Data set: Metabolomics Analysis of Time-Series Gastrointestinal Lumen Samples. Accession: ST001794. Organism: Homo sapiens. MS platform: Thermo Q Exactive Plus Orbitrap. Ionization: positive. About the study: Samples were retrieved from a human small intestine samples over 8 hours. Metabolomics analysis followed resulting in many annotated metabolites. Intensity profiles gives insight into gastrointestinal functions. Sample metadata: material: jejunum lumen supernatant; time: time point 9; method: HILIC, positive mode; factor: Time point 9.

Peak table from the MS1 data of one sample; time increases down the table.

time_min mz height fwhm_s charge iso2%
5.96 142.0042 2.0e5 9 - -
5.97 189.1603 2.5e5 3 - -
5.97 220.1198 1.3e6 3 1 -
5.97 204.0660 3.4e5 3 - -
5.98 77.0387 1.7e6 9 - -
5.98 214.0998 1.0e6 12 - -
5.98 60.0448 9.3e5 8 - -
5.98 352.1670 2.6e5 3 1 -
5.98 210.1132 2.2e5 11 - -
5.98 83.0606 2.4e6 4 - -
5.98 112.0508 5.5e5 3 - -
5.98 214.0297 4.0e5 4 - -
5.99 472.3152 7.6e5 2 1 -
5.99 140.1556 3.3e5 3 - -
5.99 494.2969 2.2e5 2 - -
6.00 466.3176 2.1e6 3 1 7
6.00 448.3070 4.8e5 3 1 -
6.00 488.2997 4.4e5 3 1 -
6.00 134.1180 3.5e5 3 - -
6.00 348.1817 3.0e5 2 - -
6.01 514.2848 5.0e5 2 1 -
6.01 511.3757 4.2e5 3 1 -
6.01 483.3444 3.3e5 3 1 -
6.01 572.2721 1.9e5 2 - -
6.02 146.9807 7.8e5 17 - -
6.02 531.3113 5.4e5 2 1 -
6.02 500.3456 4.7e5 2 - -
6.02 696.4182 4.5e5 2 1 -
6.02 701.3737 3.5e5 2 1 -
6.02 477.2610 3.0e5 2 1 -
6.02 440.2326 2.5e5 2 - -
6.02 129.0774 1.8e5 20 - -
6.03 88.1123 7.6e5 6 - -
6.03 252.0346 2.9e5 7 - -
6.03 103.0617 1.9e5 3 - -
6.04 84.0810 4.1e5 15 - -
6.04 391.1010 3.8e5 19 - -
6.04 79.0214 3.2e5 31 - -
6.05 101.0793 5.0e5 9 - -
6.05 83.0606 2.2e6 1 - -
6.05 220.0974 1.6e6 3 1 -
6.06 316.1302 2.3e5 2 - -
6.07 304.1877 5.8e5 2 - -
6.07 264.1463 5.6e5 3 - -
6.07 147.0768 4.4e5 2 - -
6.07 362.2408 3.1e5 2 - -
6.07 214.1517 2.3e5 5 - -
6.07 198.1773 2.2e5 5 - -
6.08 77.0388 1.4e6 2 1 -
6.08 310.1770 1.2e6 3 1 -
6.08 430.2964 1.2e6 3 1 -
6.08 140.0710 1.1e6 4 1 -
6.08 528.2641 8.7e5 3 1 -
6.08 309.1566 4.9e5 3 - -
6.08 323.1722 3.7e5 3 1 -
6.08 287.1011 3.6e5 3 1 -
6.08 545.2910 2.4e5 3 1 -
6.08 452.2783 2.2e5 3 1 -
6.08 349.2456 2.1e5 2 - -
6.08 130.0502 2.0e5 3 - -
6.08 370.1507 2.2e6 3 1 -
6.08 196.0975 9.0e5 6 1 -
6.08 392.1326 8.8e5 3 1 -
6.08 408.1069 2.6e5 3 - -
6.09 102.1280 8.5e5 4 - -
6.09 208.0974 7.1e5 3 1 -
6.09 696.4184 4.6e5 2 1 -
6.09 214.0357 4.5e5 8 - -
6.09 701.3737 3.7e5 2 1 -
6.10 369.1191 6.8e5 25 1 -
6.10 168.1024 4.4e5 4 - -
6.10 492.1879 3.9e5 4 1 -
6.10 182.0679 3.0e5 2 - -
6.10 520.2193 2.1e5 2 - -
6.11 114.0917 3.1e5 18 - -
6.11 415.2922 2.9e5 3 - -
6.12 77.0387 1.7e6 3 - -
6.12 88.1123 6.9e5 5 - -
6.12 214.0310 5.2e5 2 - -
6.12 60.0641 4.3e5 18 - -
6.12 286.1519 3.7e5 2 - -
6.12 113.1076 3.1e5 28 - -
6.12 235.1197 2.1e5 2 - -
6.13 228.0984 7.9e5 3 1 -
6.13 455.1896 4.6e5 2 1 -
6.13 282.1458 3.7e5 3 - -
6.13 484.2920 3.2e5 2 1 -
6.13 160.1336 8.2e5 3 1 -
6.13 511.3757 2.9e5 3 1 -
6.13 488.2994 2.0e5 3 - -
6.14 72.0810 2.2e5 25 - -
6.15 118.0865 9.1e5 3 - -
6.15 547.3426 9.0e5 2 1 -
6.15 265.1779 8.3e5 16 - -
6.15 161.0925 7.6e5 3 - -
6.15 257.1867 5.9e5 3 1 -
6.15 530.3162 4.1e5 2 - -
6.15 144.0659 2.7e5 3 - -
6.15 317.0852 2.6e5 3 - -
6.15 491.1673 2.4e5 3 - -
6.15 512.3052 2.1e5 2 - -
6.16 414.1768 5.0e5 20 - -
6.16 516.3002 4.6e5 2 1 -
6.16 376.2355 3.8e5 3 - -
6.17 533.3270 9.6e5 2 1 -
6.17 340.1637 6.1e5 3 - -
6.17 273.1454 3.4e5 3 - -
6.17 423.2037 3.1e5 3 - -
6.17 498.2898 2.6e5 2 1 -
6.17 356.1381 2.6e5 3 - -
6.17 115.1233 2.5e5 42 - -
6.17 222.1133 2.4e5 8 - -
6.17 168.0660 2.0e5 5 - -
6.17 263.6576 2.0e5 3 2 -
6.20 83.0606 2.0e6 9 - -
6.20 111.0920 7.4e5 16 - -
6.20 309.1817 2.7e5 4 - -
6.20 106.0865 4.6e5 4 - -
6.20 154.0867 2.0e5 5 - -
6.21 118.0865 1.1e6 6 - -
6.21 414.3014 1.0e6 3 1 -
6.21 303.2400 9.9e5 3 1 -
6.21 267.1686 5.8e5 4 - -
6.21 289.2243 5.1e5 4 1 -
6.21 214.1500 4.6e5 6 - -
6.21 611.3454 4.2e5 3 1 -
6.21 86.0966 3.6e5 4 - -
6.21 489.3662 3.1e5 3 - -
6.21 266.6500 2.3e5 2 - -
6.21 550.1932 2.0e5 2 - -
6.21 587.3736 2.0e5 2 - -
6.22 235.1295 5.2e5 3 - -
6.22 512.2692 2.8e5 3 1 -
6.23 435.2611 5.5e5 2 - -
6.23 259.1482 4.8e5 42 - -
6.23 113.1076 4.3e5 8 - -
6.24 224.1286 2.8e5 3 - -
6.24 120.0811 2.1e5 3 - -
6.24 780.4311 7.1e5 2 1 -
6.24 160.0972 4.9e5 3 - -
6.24 257.1865 2.9e5 3 - -
6.25 710.4969 1.6e6 2 1 -
6.25 488.2996 1.5e6 3 1 -
6.25 654.3518 1.2e6 2 1 -
6.25 730.4653 7.9e5 2 - -
6.25 504.2734 6.9e5 2 1 -
6.25 111.0920 6.4e5 1 - -
6.25 513.3817 5.4e5 3 - -
6.26 91.0543 7.5e5 1 - -
6.26 214.0351 4.9e5 7 - -
6.27 181.1016 2.7e5 3 - -
6.27 103.0544 2.5e5 2 - -
6.28 250.1338 2.0e6 3 2 -
6.28 337.2534 1.8e6 3 1 -
6.28 120.8336 1.6e6 3 - -
6.28 116.8278 1.3e6 3 - -
6.28 112.0744 1.2e6 3 - -
6.28 120.8363 9.5e5 3 - -
6.28 129.0701 8.7e5 3 - -
6.28 107.5718 8.4e5 3 - -
6.28 115.0545 8.0e5 3 - -
6.28 116.8304 7.8e5 3 - -
6.28 143.0859 7.8e5 3 - -
6.28 157.1016 7.6e5 3 - -
6.28 112.0769 7.5e5 3 - -
6.28 155.0859 6.7e5 3 - -
6.28 159.1173 6.3e5 3 - -
6.28 107.5741 5.0e5 3 - -
6.28 227.1438 4.5e5 3 - -
6.28 121.0845 4.0e5 3 - -
6.28 165.0703 3.8e5 3 - -
6.28 93.0701 3.1e5 4 - -
6.28 112.3253 3.0e5 3 - -
6.28 103.0694 2.5e5 3 - -
6.28 107.0859 2.5e5 3 - -
6.28 153.0703 2.4e5 3 - -
6.28 121.0870 2.2e5 4 - -
6.28 112.3275 1.9e5 4 - -
6.28 91.0545 1.8e6 2 - -
6.28 128.0623 1.6e6 3 - -
6.28 536.3267 1.5e6 3 1 -
6.28 105.0702 1.2e6 3 - -
6.28 141.0702 1.0e6 3 - -
6.28 142.0781 8.8e5 4 - -
6.28 119.0859 8.7e5 3 - -
6.28 209.1330 8.7e5 3 - -
6.28 131.0859 6.1e5 4 - -
6.28 117.0701 4.7e5 3 - -
6.28 196.1339 4.4e5 4 - -
6.28 179.0860 4.3e5 3 - -
6.28 199.1489 4.0e5 3 - -
6.28 95.0858 3.8e5 2 - -
6.28 133.5801 2.3e5 2 - -
6.28 107.8228 2.3e5 3 - -
6.28 133.1016 2.2e5 3 - -
6.28 156.0938 1.8e5 3 - -
6.29 133.3291 1.1e6 3 - -
6.29 561.3577 7.2e5 4 - -
6.29 133.3323 6.3e5 3 - -
6.29 169.1016 6.3e5 3 - -
6.29 183.1174 5.7e5 3 - -
6.29 145.1016 5.1e5 3 - -
6.29 171.1174 4.7e5 3 - -
6.29 463.5489 3.9e5 2 - -
6.29 167.0860 3.6e5 3 - -
6.29 79.0544 3.5e5 2 - -
6.30 77.0387 1.8e6 5 - -
6.30 95.0494 5.6e5 53 - -
6.30 747.3833 4.9e5 2 - -
6.30 574.3545 1.9e5 3 - -
6.31 229.1188 6.5e5 4 - -
6.31 479.2872 4.8e5 2 - -
6.31 562.3614 2.6e5 2 - -
6.31 194.1181 1.9e5 5 - -
6.32 77.0388 1.7e6 6 - -
6.32 497.3597 3.0e5 7 - -
6.32 710.4967 3.0e5 2 - -
6.32 288.1238 2.4e5 3 - -
6.32 105.0450 2.3e5 30 - -
6.32 107.0705 2.1e5 3 - -
6.33 415.2922 8.0e5 2 1 -
6.34 214.0342 6.8e5 3 - -
6.34 174.1242 1.9e5 2 - -
6.34 124.0872 1.9e5 2 - -
6.34 279.1711 2.1e6 3 1 -
6.34 488.2996 1.9e6 5 1 -
6.34 744.4812 1.4e6 3 1 -
6.34 60.0447 9.7e5 16 - -
6.34 504.2735 6.6e5 4 1 -
6.34 620.3663 2.8e5 2 - -
6.34 531.3110 2.6e5 2 - -
6.35 146.9807 6.8e5 32 - -
6.35 154.0867 3.4e5 2 - -
6.35 177.0550 2.9e5 19 - -
6.35 483.2538 2.5e5 2 - -
6.35 222.1132 1.9e5 4 - -
6.36 141.0871 1.8e6 3 - -
6.36 83.0606 1.7e6 6 - -
6.36 265.1779 7.2e5 15 - -
6.36 101.0793 5.1e5 33 - -
6.36 97.0842 4.6e5 3 - -
6.36 60.0641 3.9e5 14 - -
6.36 433.2458 2.9e5 7 - -
6.36 605.4009 2.8e5 2 - -
6.36 123.1000 2.0e5 20 - -
6.37 318.1821 8.6e5 3 1 -
6.37 139.0841 8.1e5 3 - -
6.37 137.0715 6.3e5 3 - -
6.37 96.0763 2.7e5 3 - -
6.37 212.0750 2.1e5 39 - -
6.37 490.2083 2.0e5 3 - -
6.38 513.3817 7.0e5 6 1 -
6.38 88.1123 6.5e5 8 - -
6.38 61.0400 2.6e5 29 - -
6.38 142.0042 2.3e5 11 - -
6.39 427.2925 1.2e6 3 1 -
6.39 530.2795 8.7e5 3 1 -
6.39 449.3379 6.6e5 3 1 -
6.39 330.2396 3.5e5 3 - -
6.39 431.3853 3.3e5 31 - -
6.39 477.3697 2.8e5 3 1 -
6.39 210.1132 2.1e5 12 - -
6.39 240.0875 1.8e5 3 - -
6.40 423.7484 1.3e6 2 2 -
6.40 509.3600 7.3e5 2 - -
6.40 481.3285 4.9e5 2 1 -
6.40 450.3227 4.7e5 4 1 -
6.40 454.2937 3.9e5 3 1 -
6.40 195.1233 3.6e5 35 - -
6.40 151.0970 2.8e5 34 - -
6.40 446.2911 2.8e5 2 1 -
6.40 261.1480 2.1e5 2 - -
6.41 83.0606 1.6e6 19 - -
6.41 263.1033 5.8e5 4 - -
6.41 846.4897 4.7e5 2 1 -
6.41 308.1611 2.8e5 4 - -
6.41 389.2194 2.2e5 2 - -
6.41 214.1479 6.1e5 34 - -
6.41 462.2685 4.2e5 2 - -
6.41 495.3804 2.5e5 6 - -
6.41 209.1290 2.2e5 3 - -
6.41 226.1811 2.1e5 24 - -
6.42 214.0806 1.4e6 20 - -
6.42 137.0462 6.8e5 3 - -
6.42 269.0887 3.8e5 3 - -
6.42 165.1027 3.6e5 3 - -
6.42 167.0819 1.9e5 4 - -
6.43 525.3660 1.1e6 2 1 -
6.44 781.2711 6.3e5 3 1 13
6.44 519.3113 2.3e5 2 - -
6.45 144.9826 1.4e6 30 - -
6.45 111.0919 1.1e6 10 - -
6.45 88.1123 6.1e5 4 - -
6.45 521.0938 3.7e5 3 1 -
6.45 326.1469 3.2e5 2 - -
6.45 263.1432 1.1e6 3 1 -
6.45 369.1190 4.3e5 19 1 -
6.46 597.2891 1.4e6 2 1 13
6.46 464.2842 5.6e5 2 1 -
6.46 214.0357 4.6e5 6 - -
6.46 414.1768 4.3e5 11 1 -
6.46 482.2948 3.1e5 2 1 -
6.46 445.3027 2.8e5 4 - -
6.46 243.1709 1.9e5 3 - -
6.47 92.0371 2.1e5 2 - -
6.48 382.2012 2.1e5 17 1 -
6.49 623.3240 2.2e5 2 - -
6.49 72.0810 3.0e5 12 - -
6.49 214.1092 2.2e5 27 - -
6.50 77.0387 1.7e6 5 1 -
6.50 214.1023 1.0e6 34 - -
6.50 60.0447 7.2e5 5 - -
6.50 222.1132 5.4e5 4 1 -
6.50 113.1077 7.4e5 4 - -
6.50 214.0317 6.3e5 4 - -
6.51 214.0712 2.6e5 30 - -
6.52 122.0968 1.8e6 4 - -
6.52 139.1234 8.8e5 14 - -
6.52 88.1123 6.5e5 5 - -
6.52 232.0974 3.7e5 3 1 -
6.52 574.2145 2.3e5 3 1 -
6.53 102.1280 8.1e5 17 - -
6.53 313.0862 7.2e5 3 1 -
6.53 350.2085 5.0e5 3 1 -
6.53 489.1857 4.0e5 3 1 -
6.53 512.2620 1.9e5 3 - -
6.54 358.1440 8.6e5 3 1 -
6.54 391.1010 2.8e5 14 1 -
6.54 198.1773 2.2e5 5 - -
6.54 464.1927 3.8e5 2 1 -
6.55 212.0926 8.4e5 3 1 -
6.55 214.1502 5.3e5 8 - -
6.55 548.2975 4.9e5 2 1 -
6.55 80.0496 2.3e5 5 - -
6.56 111.0920 1.4e6 7 - -
6.56 182.0818 8.3e5 5 - -
6.56 336.1384 5.8e5 3 1 -
6.56 306.1492 2.1e5 3 - -
6.56 765.3359 2.0e5 4 1 -
6.57 261.0913 3.8e5 4 1 -
6.57 122.0968 1.4e6 3 - -
6.57 343.2643 3.0e5 2 - -
6.57 182.1182 2.5e5 4 - -
6.57 524.3002 2.4e5 2 - -
6.58 304.1666 1.5e6 3 1 -
6.58 60.0448 6.7e5 10 - -
6.58 400.0919 2.5e5 3 - -
6.59 92.0371 1.8e5 5 - -
6.60 122.0970 1.4e6 3 - -
6.60 224.1287 4.3e5 6 - -
6.61 248.0926 6.4e5 3 1 -
6.61 584.3453 5.2e5 2 1 -
6.61 498.2844 3.1e5 2 - -
6.61 316.2240 2.1e5 2 - -
6.62 144.1023 5.8e5 3 - -
6.62 180.1025 2.1e5 7 - -
6.63 630.4230 2.7e5 3 1 -
6.63 313.1555 2.5e5 3 1 -
6.63 111.0920 1.8e6 3 - -
6.63 601.3364 9.3e5 2 1 -
6.63 583.3259 7.8e5 2 - -
6.63 576.3408 5.4e5 3 1 -
6.63 623.3184 3.3e5 2 - -
6.63 279.1711 3.1e5 8 - -
6.64 152.0571 1.5e6 2 1 -
6.64 102.1280 8.5e5 3 - -
6.64 88.1123 6.4e5 5 - -
6.64 167.0741 2.2e5 3 - -
6.65 268.1048 8.8e5 3 - -
6.65 168.1024 3.5e5 3 - -
6.65 290.0870 1.9e5 3 - -
6.66 75.1000 4.1e5 4 - -
6.66 274.0168 3.0e5 5 - -
6.66 257.1866 2.1e5 3 - -
6.66 252.0347 6.1e5 3 - -
6.66 442.2671 2.2e5 4 1 -
6.67 102.1280 9.0e5 6 - -
6.67 665.3791 5.7e5 3 1 -
6.67 214.0355 4.3e5 3 - -
6.67 72.0810 4.0e5 13 - -
6.68 115.1233 4.4e5 23 - -
6.68 194.0820 3.2e5 3 - -
6.68 100.1123 3.0e5 19 - -
6.69 214.0325 5.8e5 5 1 -
6.69 214.1439 3.4e5 2 - -
6.70 237.0878 7.2e5 4 1 -
6.70 150.1130 3.8e5 3 - -
6.70 573.3047 2.6e5 2 - -
6.70 555.2940 2.5e5 2 - -
6.71 413.2770 9.8e5 3 1 -
6.71 316.2240 6.5e5 3 1 -
6.71 435.2590 5.6e5 4 1 -
6.71 336.1927 3.0e5 2 - -
6.71 471.3303 2.7e5 3 1 -
6.71 475.1724 2.0e5 3 1 -
6.71 139.1234 1.3e6 12 - -
6.72 77.0387 1.6e6 17 - -
6.72 230.1401 7.0e5 2 2 -
6.72 88.1123 5.8e5 4 - -
6.72 406.1144 2.7e5 2 1 -
